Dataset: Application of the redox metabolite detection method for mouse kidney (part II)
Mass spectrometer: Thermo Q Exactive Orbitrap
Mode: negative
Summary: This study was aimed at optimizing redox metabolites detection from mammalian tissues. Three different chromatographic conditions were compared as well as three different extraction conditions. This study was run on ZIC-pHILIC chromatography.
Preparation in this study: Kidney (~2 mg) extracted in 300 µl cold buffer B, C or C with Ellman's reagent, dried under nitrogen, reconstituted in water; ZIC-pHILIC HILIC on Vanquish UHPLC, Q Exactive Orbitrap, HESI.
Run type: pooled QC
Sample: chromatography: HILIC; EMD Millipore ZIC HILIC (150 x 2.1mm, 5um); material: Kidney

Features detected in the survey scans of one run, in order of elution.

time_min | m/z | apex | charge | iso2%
11.76 | 208.937 | 1.5e5 | - | -
11.76 | 116.983 | 1.5e5 | - | -
11.76 | 366.927 | 1.4e5 | 1 | -
11.76 | 169.087 | 1.0e5 | - | -
11.76 | 655.111 | 8.7e4 | - | -
11.76 | 166.044 | 8.3e4 | - | -
11.78 | 351.057 | 5.1e5 | 1 | -
11.80 | 313.004 | 6.6e5 | 1 | 4
11.80 | 273.001 | 4.8e5 | 1 | -
11.80 | 633.129 | 2.9e5 | 1 | 17
11.80 | 168.963 | 2.8e5 | - | -
11.80 | 138.971 | 2.1e5 | - | -
11.80 | 312.008 | 1.8e5 | - | -
11.80 | 247.057 | 1.8e5 | 1 | -
11.80 | 276.018 | 1.1e5 | - | -
11.80 | 361.009 | 9.6e4 | - | -
11.84 | 709.116 | 3.2e5 | - | -
11.84 | 365.037 | 2.6e5 | 1 | -
11.84 | 158.935 | 2.3e5 | - | -
11.84 | 390.981 | 2.2e5 | - | -
11.84 | 194.937 | 2.1e5 | - | -
11.84 | 665.216 | 1.8e5 | 1 | -
11.84 | 339.027 | 1.5e5 | - | -
11.84 | 731.099 | 1.4e5 | - | -
11.84 | 238.891 | 1.2e5 | - | -
11.84 | 306.066 | 1.2e5 | 2 | -
11.84 | 285.987 | 9.2e4 | - | -
11.84 | 232.883 | 8.1e4 | - | -
11.84 | 306.998 | 7.9e4 | - | -
11.86 | 370.969 | 1.9e5 | - | -
11.87 | 174.937 | 4.7e5 | - | -
11.87 | 186.004 | 2.9e5 | - | -
11.87 | 98.956 | 2.8e5 | - | -
11.87 | 288.987 | 2.8e5 | - | -
11.87 | 216.015 | 1.8e5 | - | -
11.87 | 272.992 | 1.8e5 | - | -
11.87 | 667.066 | 1.4e5 | 1 | -
11.87 | 304.982 | 1.1e5 | - | -
11.87 | 373.986 | 1.1e5 | - | -
11.87 | 196.923 | 1.1e5 | - | -
11.87 | 259.013 | 8.2e4 | - | -
11.89 | 252.915 | 1.9e5 | - | -
11.91 | 135.971 | 7.3e5 | - | -
11.91 | 118.942 | 6.7e5 | - | -
11.91 | 154.015 | 3.2e5 | - | -
11.91 | 194.906 | 3.0e5 | - | -
11.91 | 216.918 | 2.3e5 | - | -
11.91 | 270.925 | 1.8e5 | - | -
11.91 | 336.859 | 1.5e5 | - | -
11.91 | 336.868 | 9.7e4 | - | -
11.95 | 276.558 | 1.6e5 | - | -
11.95 | 143.071 | 1.5e5 | - | -
11.95 | 492.932 | 1.4e5 | - | -
11.95 | 238.901 | 1.3e5 | - | -
11.95 | 135.045 | 1.0e5 | - | -
11.95 | 388.976 | 9.2e4 | - | -
11.98 | 554.124 | 6.1e5 | - | -
11.98 | 442.017 | 6.0e5 | 1 | 9
11.98 | 317.936 | 2.2e5 | - | -
11.98 | 153.992 | 1.9e5 | - | -
11.98 | 372.971 | 1.7e5 | - | -
11.98 | 198.060 | 1.7e5 | - | -
11.98 | 116.959 | 1.6e5 | - | -
11.98 | 294.993 | 1.5e5 | - | -
11.98 | 199.000 | 1.4e5 | - | -
11.98 | 275.017 | 1.4e5 | - | -
11.98 | 163.062 | 9.1e4 | - | -
12.02 | 153.992 | 1.4e5 | - | -
12.02 | 166.023 | 1.1e5 | - | -
12.02 | 302.064 | 1.1e5 | - | -
12.02 | 222.915 | 8.1e4 | - | -
12.05 | 78.959 | 2.8e5 | - | -
12.05 | 197.970 | 2.4e5 | - | -
12.05 | 555.127 | 1.5e5 | - | -
12.05 | 360.971 | 1.3e5 | - | -
12.05 | 241.144 | 1.2e5 | - | -
12.05 | 250.947 | 1.0e5 | - | -
12.05 | 576.106 | 9.3e4 | 1 | -
12.05 | 357.083 | 9.1e4 | 1 | -
12.09 | 286.919 | 9.1e5 | - | -
12.09 | 197.999 | 8.0e5 | - | -
12.09 | 84.009 | 7.1e5 | - | -
12.09 | 297.912 | 5.4e5 | 1 | 17
12.09 | 89.024 | 4.6e5 | - | -
12.09 | 197.970 | 4.0e5 | - | -
12.09 | 96.977 | 2.2e5 | - | -
12.09 | 144.111 | 2.0e5 | - | -
12.09 | 109.007 | 1.5e5 | - | -
12.09 | 138.020 | 1.5e5 | - | -
12.09 | 275.088 | 1.2e5 | - | -
12.09 | 293.936 | 1.2e5 | - | -
12.09 | 220.147 | 1.1e5 | - | -
12.09 | 462.926 | 1.0e5 | - | -
12.09 | 228.205 | 9.2e4 | - | -
12.09 | 363.035 | 8.6e4 | - | -
12.09 | 319.031 | 8.3e4 | - | -
12.09 | 242.221 | 8.0e4 | - | -
12.13 | 91.022 | 9.0e5 | - | -
12.13 | 179.056 | 8.9e5 | - | -
12.13 | 110.991 | 7.5e5 | - | -
12.13 | 151.994 | 7.2e5 | - | -
12.13 | 338.989 | 5.9e5 | - | -
12.13 | 124.994 | 4.8e5 | - | -
12.13 | 257.981 | 4.3e5 | - | -
12.13 | 503.055 | 3.6e5 | - | -
12.13 | 362.051 | 3.1e5 | - | -
12.13 | 93.035 | 3.0e5 | - | -
12.13 | 253.944 | 2.5e5 | - | -
12.13 | 304.061 | 2.1e5 | - | -
12.13 | 166.054 | 2.0e5 | - | -
12.13 | 262.153 | 1.6e5 | - | -
12.13 | 318.512 | 1.6e5 | - | -
12.13 | 461.903 | 1.5e5 | - | -
12.13 | 306.076 | 1.5e5 | - | -
12.13 | 111.000 | 1.4e5 | - | -
12.13 | 462.896 | 1.3e5 | - | -
12.13 | 239.060 | 1.3e5 | - | -
12.13 | 356.099 | 1.2e5 | - | -
12.13 | 235.942 | 1.2e5 | - | -
12.13 | 347.040 | 1.1e5 | - | -
12.13 | 309.964 | 1.1e5 | - | -
12.13 | 259.022 | 1.1e5 | - | -
12.13 | 381.981 | 8.4e4 | - | -
12.16 | 107.991 | 5.8e5 | - | -
12.16 | 418.963 | 4.8e5 | - | -
12.16 | 108.992 | 4.3e5 | - | -
12.16 | 638.033 | 1.8e5 | 1 | -
12.16 | 237.124 | 1.6e5 | - | -
12.16 | 440.945 | 1.5e5 | - | -
12.16 | 115.004 | 1.5e5 | - | -
12.16 | 237.966 | 1.1e5 | - | -
12.16 | 250.145 | 1.1e5 | - | -
12.16 | 462.037 | 1.0e5 | - | -
12.16 | 223.028 | 9.3e4 | - | -
12.20 | 230.529 | 5.3e5 | - | -
12.20 | 136.994 | 4.3e5 | - | -
12.20 | 288.917 | 4.0e5 | - | -
12.20 | 317.945 | 3.8e5 | - | -
12.20 | 197.912 | 2.9e5 | - | -
12.20 | 604.070 | 2.5e5 | 1 | -
12.20 | 125.994 | 2.3e5 | - | -
12.20 | 325.933 | 2.2e5 | - | -
12.20 | 339.927 | 1.8e5 | - | -
12.20 | 224.083 | 1.6e5 | - | -
12.20 | 234.158 | 1.3e5 | - | -
12.20 | 275.935 | 1.2e5 | - | -
12.20 | 301.531 | 1.2e5 | - | -
12.20 | 277.959 | 1.1e5 | - | -
12.20 | 287.923 | 1.1e5 | - | -
12.20 | 275.964 | 9.2e4 | - | -
12.20 | 361.910 | 8.9e4 | - | -
12.20 | 121.041 | 8.8e4 | - | -
12.20 | 249.170 | 8.1e4 | - | -
12.23 | 462.067 | 5.7e5 | 1 | -
12.23 | 259.961 | 5.5e5 | 1 | 1
12.23 | 135.986 | 2.6e5 | - | -
12.23 | 198.062 | 2.0e5 | - | -
12.23 | 241.144 | 1.1e5 | - | -
12.27 | 460.900 | 7.2e5 | - | -
12.27 | 364.991 | 6.7e5 | - | -
12.27 | 257.981 | 4.4e5 | - | -
12.27 | 362.051 | 4.0e5 | - | -
12.27 | 426.022 | 2.4e5 | - | -
12.27 | 281.969 | 2.0e5 | - | -
12.27 | 304.061 | 1.8e5 | - | -
12.27 | 409.173 | 1.5e5 | - | -
12.27 | 169.992 | 1.5e5 | - | -
12.27 | 368.999 | 1.3e5 | - | -
12.27 | 108.020 | 1.3e5 | - | -
12.27 | 118.951 | 1.3e5 | - | -
12.27 | 484.049 | 1.3e5 | - | -
12.27 | 174.947 | 1.2e5 | - | -
12.27 | 259.022 | 1.0e5 | - | -
12.27 | 383.985 | 9.3e4 | - | -
12.27 | 317.936 | 8.9e4 | - | -
12.31 | 100.986 | 8.7e5 | - | -
12.31 | 133.014 | 4.8e5 | - | -
12.31 | 140.012 | 3.9e5 | - | -
12.31 | 88.988 | 3.1e5 | - | -
12.31 | 96.960 | 2.7e5 | - | -
12.31 | 264.952 | 2.1e5 | - | -
12.31 | 171.006 | 1.8e5 | - | -
12.31 | 105.019 | 1.7e5 | - | -
12.31 | 640.142 | 1.5e5 | - | -
12.31 | 184.986 | 1.2e5 | - | -
12.31 | 223.028 | 8.7e4 | - | -
12.31 | 275.088 | 8.6e4 | - | -
12.34 | 173.009 | 8.7e5 | 1 | -
12.34 | 121.029 | 7.4e5 | - | -
12.34 | 404.131 | 2.0e5 | 1 | -
12.34 | 131.035 | 1.3e5 | - | -
12.34 | 90.010 | 1.1e5 | - | -
12.34 | 103.999 | 1.0e5 | - | -
12.34 | 74.993 | 8.5e4 | - | -
12.38 | 161.009 | 1.6e5 | - | -
12.38 | 369.590 | 1.3e5 | - | -
12.38 | 128.035 | 1.3e5 | - | -
12.42 | 625.188 | 3.0e5 | 1 | 10
12.42 | 740.190 | 2.2e5 | 1 | -
12.43 | 427.184 | 1.2e5 | 1 | -
12.45 | 158.944 | 1.9e5 | - | -
12.49 | 100.986 | 9.1e5 | - | -
12.49 | 179.056 | 8.3e5 | - | -
12.49 | 76.970 | 3.6e5 | - | -
12.49 | 132.030 | 2.3e5 | - | -
12.49 | 78.959 | 1.9e5 | - | -
12.49 | 146.046 | 1.7e5 | - | -
12.49 | 362.051 | 1.5e5 | - | -
12.49 | 304.061 | 1.2e5 | - | -
12.49 | 161.046 | 8.1e4 | - | -
12.49 | 347.040 | 8.0e4 | - | -
12.52 | 127.999 | 8.3e4 | - | -
12.56 | 152.927 | 7.9e4 | - | -
12.60 | 91.022 | 8.5e5 | - | -
12.60 | 116.959 | 1.3e5 | - | -
12.60 | 258.891 | 8.0e4 | - | -
12.62 | 394.965 | 7.3e5 | - | -
12.63 | 198.004 | 6.4e5 | 1 | -
12.63 | 99.009 | 1.5e5 | - | -
12.67 | 89.024 | 3.7e5 | - | -
12.67 | 229.959 | 3.4e5 | - | -
12.67 | 216.015 | 3.3e5 | 1 | -
12.67 | 154.015 | 9.5e4 | - | -
12.71 | 96.970 | 8.3e5 | - | -
12.71 | 116.983 | 5.3e5 | - | -
12.71 | 313.004 | 1.3e5 | - | -
12.71 | 257.981 | 1.2e5 | - | -
12.71 | 304.061 | 1.0e5 | - | -
12.73 | 261.007 | 1.3e5 | 1 | -
12.74 | 601.010 | 8.9e5 | 1 | 5
12.74 | 91.022 | 8.2e5 | - | -
12.74 | 402.995 | 2.3e5 | - | -
12.74 | 341.060 | 1.7e5 | 1 | 4
12.74 | 361.042 | 1.3e5 | - | -
12.74 | 321.983 | 1.0e5 | - | -
12.74 | 638.962 | 9.3e4 | 1 | -
12.76 | 698.990 | 8.6e4 | - | -
12.78 | 289.010 | 3.9e5 | 2 | -
12.78 | 113.024 | 1.6e5 | - | -
12.78 | 323.029 | 1.3e5 | 1 | -
12.78 | 163.025 | 1.1e5 | - | -
12.78 | 612.002 | 8.4e4 | 2 | -
12.78 | 616.979 | 8.2e4 | 1 | 8
12.80 | 622.994 | 3.9e5 | - | -
12.82 | 240.871 | 1.8e5 | - | -
12.82 | 238.870 | 1.3e5 | - | -
12.82 | 644.975 | 1.2e5 | 1 | -
12.82 | 237.871 | 1.1e5 | - | -
12.82 | 234.872 | 9.3e4 | - | -
12.85 | 100.986 | 8.5e5 | - | -
12.85 | 91.022 | 7.7e5 | - | -
12.85 | 394.965 | 6.1e5 | 1 | -
12.85 | 84.009 | 4.9e5 | - | -
12.85 | 347.026 | 2.1e5 | 1 | -
12.85 | 349.041 | 1.8e5 | 1 | -
12.89 | 116.928 | 7.2e5 | - | -
12.91 | 364.992 | 7.9e4 | - | -
12.92 | 394.965 | 5.9e5 | - | -
12.92 | 189.004 | 5.0e5 | 1 | -
12.92 | 131.083 | 1.5e5 | - | -
12.92 | 254.015 | 9.4e4 | - | -
12.92 | 231.992 | 8.9e4 | - | -
13.07 | 135.971 | 6.1e5 | - | -
13.14 | 100.986 | 8.8e5 | - | -
13.14 | 145.014 | 2.3e5 | - | -
13.14 | 264.908 | 8.7e4 | - | -
13.18 | 135.971 | 6.9e5 | - | -
13.18 | 394.965 | 4.6e5 | 1 | -
13.18 | 232.925 | 2.0e5 | - | -
13.18 | 224.916 | 1.8e5 | - | -
13.27 | 227.071 | 8.9e4 | - | -
13.29 | 89.024 | 3.9e5 | - | -
13.29 | 94.993 | 1.9e5 | - | -
13.33 | 91.022 | 7.5e5 | - | -
13.33 | 90.971 | 4.8e5 | - | -
13.33 | 127.004 | 9.4e4 | - | -
13.36 | 105.936 | 1.3e5 | - | -
13.36 | 320.896 | 9.0e4 | - | -
13.40 | 84.009 | 7.0e5 | - | -
13.40 | 394.965 | 1.5e5 | - | -
13.43 | 122.968 | 5.3e5 | - | -
13.56 | 394.965 | 2.7e5 | - | -
13.62 | 115.076 | 5.7e5 | - | -
13.62 | 121.029 | 5.6e5 | - | -
13.62 | 157.051 | 8.2e4 | - | -
13.65 | 96.977 | 1.8e5 | - | -
13.67 | 323.146 | 4.8e5 | 1 | -
13.69 | 135.971 | 5.8e5 | - | -
13.69 | 173.957 | 1.7e5 | - | -
13.73 | 154.947 | 2.5e5 | - | -
13.73 | 258.921 | 1.3e5 | - | -
13.73 | 345.128 | 1.0e5 | 1 | -
13.76 | 91.022 | 7.1e5 | - | -
13.80 | 115.076 | 5.4e5 | - | -
13.87 | 145.098 | 3.1e5 | - | -
13.87 | 213.982 | 1.2e5 | - | -
13.91 | 91.022 | 8.0e5 | - | -
13.91 | 121.029 | 6.6e5 | - | -
13.94 | 237.124 | 1.6e5 | - | -
13.98 | 135.971 | 6.1e5 | - | -
13.98 | 198.954 | 1.4e5 | - | -
14.02 | 174.955 | 1.2e5 | - | -
14.07 | 135.030 | 1.7e5 | - | -
14.09 | 185.091 | 1.3e5 | - | -
14.12 | 100.986 | 8.6e5 | - | -
14.12 | 313.186 | 1.2e5 | - | -
14.14 | 121.029 | 5.6e5 | - | -
14.14 | 90.971 | 5.1e5 | - | -
14.22 | 91.022 | 8.8e5 | - | -
14.29 | 117.929 | 7.7e5 | - | -
14.29 | 121.029 | 6.0e5 | - | -
14.29 | 169.087 | 1.0e5 | - | -
14.34 | 84.009 | 7.9e5 | - | -
14.39 | 100.985 | 8.1e5 | - | -
14.49 | 290.945 | 1.4e5 | 1 | -
14.49 | 115.004 | 8.1e4 | - | -
14.52 | 290.893 | 9.0e4 | - | -
14.54 | 196.903 | 2.9e5 | - | -
14.57 | 394.965 | 3.0e5 | - | -
14.57 | 96.977 | 1.7e5 | - | -
14.59 | 192.911 | 3.3e5 | - | -
14.64 | 153.997 | 9.3e4 | - | -
14.69 | 229.062 | 1.2e5 | - | -
14.72 | 135.971 | 5.0e5 | - | -
14.72 | 273.883 | 2.6e5 | - | -
14.72 | 99.926 | 1.0e5 | - | -
14.72 | 178.060 | 9.2e4 | - | -
14.74 | 410.960 | 6.1e5 | 1 | 10
14.74 | 279.233 | 1.4e5 | 1 | -
14.77 | 195.086 | 5.4e5 | - | -
14.77 | 131.083 | 2.9e5 | - | -
14.77 | 301.051 | 1.6e5 | - | -
14.79 | 235.079 | 2.5e5 | - | -
14.81 | 183.113 | 2.1e5 | - | -
14.81 | 74.994 | 1.2e5 | - | -
14.84 | 91.022 | 8.3e5 | - | -
14.86 | 240.871 | 1.1e5 | - | -
14.86 | 213.143 | 9.0e4 | - | -
14.89 | 238.870 | 1.0e5 | - | -
14.91 | 274.880 | 1.1e5 | - | -
14.91 | 166.023 | 1.0e5 | - | -
14.94 | 234.872 | 9.1e4 | - | -
14.99 | 118.927 | 3.0e5 | - | -
14.99 | 74.994 | 1.3e5 | - | -
15.01 | 166.054 | 1.5e5 | - | -
15.04 | 100.986 | 8.2e5 | - | -
15.06 | 143.916 | 1.6e5 | - | -
15.09 | 91.022 | 8.6e5 | - | -
15.09 | 115.076 | 6.2e5 | - | -
15.14 | 154.947 | 1.1e5 | - | -
15.16 | 96.977 | 1.6e5 | - | -
15.16 | 140.966 | 1.5e5 | - | -
15.16 | 101.024 | 1.4e5 | - | -
15.19 | 121.029 | 6.6e5 | - | -
15.21 | 135.945 | 1.3e5 | - | -
15.24 | 100.986 | 8.2e5 | - | -
15.24 | 91.022 | 7.8e5 | - | -
15.24 | 156.943 | 5.2e5 | - | -
15.26 | 135.971 | 4.9e5 | - | -
15.26 | 156.921 | 1.3e5 | - | -
15.26 | 118.933 | 1.0e5 | - | -
15.31 | 178.903 | 1.8e5 | - | -
15.31 | 220.936 | 9.1e4 | - | -
15.31 | 237.871 | 8.8e4 | - | -
15.34 | 84.009 | 7.2e5 | - | -
15.34 | 216.854 | 1.0e5 | - | -
15.34 | 244.875 | 9.6e4 | - | -
15.36 | 114.934 | 5.5e5 | - | -
15.36 | 316.890 | 2.2e5 | - | -
15.36 | 138.910 | 2.2e5 | - | -
15.36 | 196.910 | 9.6e4 | - | -
15.36 | 290.894 | 8.3e4 | 1 | -
15.44 | 91.022 | 7.8e5 | - | -
15.46 | 122.967 | 5.6e5 | - | -
15.54 | 169.087 | 1.1e5 | - | -
15.54 | 394.965 | 9.3e4 | - | -
15.59 | 394.965 | 2.7e5 | - | -
15.59 | 149.097 | 9.3e4 | - | -
15.79 | 91.022 | 8.3e5 | - | -
15.81 | 394.965 | 2.2e5 | - | -
15.84 | 90.971 | 5.1e5 | - | -
15.84 | 166.054 | 1.5e5 | - | -
15.84 | 320.896 | 8.8e4 | 1 | -
15.99 | 180.958 | 1.7e5 | - | -
15.99 | 334.896 | 9.9e4 | - | -
16.01 | 100.986 | 8.0e5 | - | -
16.01 | 246.930 | 1.4e5 | 1 | -
16.04 | 121.029 | 6.3e5 | - | -
16.04 | 115.076 | 6.2e5 | - | -
16.04 | 89.024 | 3.9e5 | - | -
16.04 | 96.977 | 1.6e5 | - | -
16.06 | 91.022 | 9.2e5 | - | -
16.06 | 350.860 | 1.4e5 | - | -
16.09 | 138.941 | 1.1e5 | - | -
16.14 | 135.945 | 1.1e5 | - | -
16.16 | 213.186 | 9.6e4 | - | -
16.31 | 100.986 | 8.4e5 | - | -
16.31 | 171.066 | 1.2e5 | - | -
16.34 | 166.054 | 1.6e5 | - | -
16.36 | 115.076 | 5.8e5 | - | -
